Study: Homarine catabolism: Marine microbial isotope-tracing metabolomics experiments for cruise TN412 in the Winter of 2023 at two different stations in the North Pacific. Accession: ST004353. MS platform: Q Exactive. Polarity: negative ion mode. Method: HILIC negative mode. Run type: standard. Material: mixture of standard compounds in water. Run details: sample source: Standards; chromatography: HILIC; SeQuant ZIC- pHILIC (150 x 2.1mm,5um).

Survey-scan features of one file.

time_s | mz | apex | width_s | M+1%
1381 | 103.029 | 4.3e4 | 18 | -
1381 | 199.073 | 3.7e4 | 10 | -
1382 | 174.078 | 7.6e4 | 56 | -
1382 | 83.032 | 5.2e4 | 8 | -
1382 | 229.084 | 4.7e4 | 8 | -
1382 | 244.084 | 4.2e4 | 19 | -
1382 | 131.043 | 4.0e4 | 25 | -
1382 | 171.138 | 3.6e4 | 7 | -
1383 | 192.077 | 6.3e4 | 20 | -
1383 | 225.089 | 3.9e4 | 21 | -
1384 | 116.927 | 3.7e5 | 62 | -
1384 | 198.078 | 9.3e4 | 17 | -
1384 | 119.043 | 4.6e4 | 9 | -
1384 | 124.058 | 4.3e4 | 31 | -
1384 | 155.035 | 5.3e4 | 40 | -
1384 | 263.912 | 4.8e4 | 32 | -
1385 | 135.982 | 4.2e4 | 17 | -
1386 | 61.017 | 4.0e5 | 5 | -
1386 | 121.028 | 1.0e5 | 18 | -
1386 | 174.940 | 7.2e4 | 17 | -
1386 | 356.869 | 4.5e4 | 7 | -
1387 | 78.918 | 4.1e4 | 27 | -
1388 | 61.027 | 6.1e4 | 18 | -
1388 | 98.966 | 4.2e4 | 6 | -
1388 | 256.946 | 3.6e4 | 7 | -
1389 | 149.962 | 7.0e4 | 113 | -
1391 | 111.019 | 4.1e5 | 22 | -
1391 | 147.067 | 2.7e5 | 74 | -
1391 | 89.013 | 2.4e5 | 8 | -
1391 | 117.019 | 1.9e5 | 5 | -
1391 | 146.071 | 1.6e5 | 33 | -
1391 | 172.062 | 1.4e5 | 41 | -
1391 | 100.003 | 1.3e5 | 14 | -
1391 | 214.081 | 1.1e5 | 15 | -
1391 | 176.082 | 7.0e4 | 23 | -
1391 | 124.014 | 6.9e4 | 11 | -
1391 | 210.078 | 6.5e4 | 14 | -
1391 | 196.072 | 5.6e4 | 11 | -
1391 | 112.014 | 4.7e4 | 6 | -
1391 | 246.100 | 4.5e4 | 12 | -
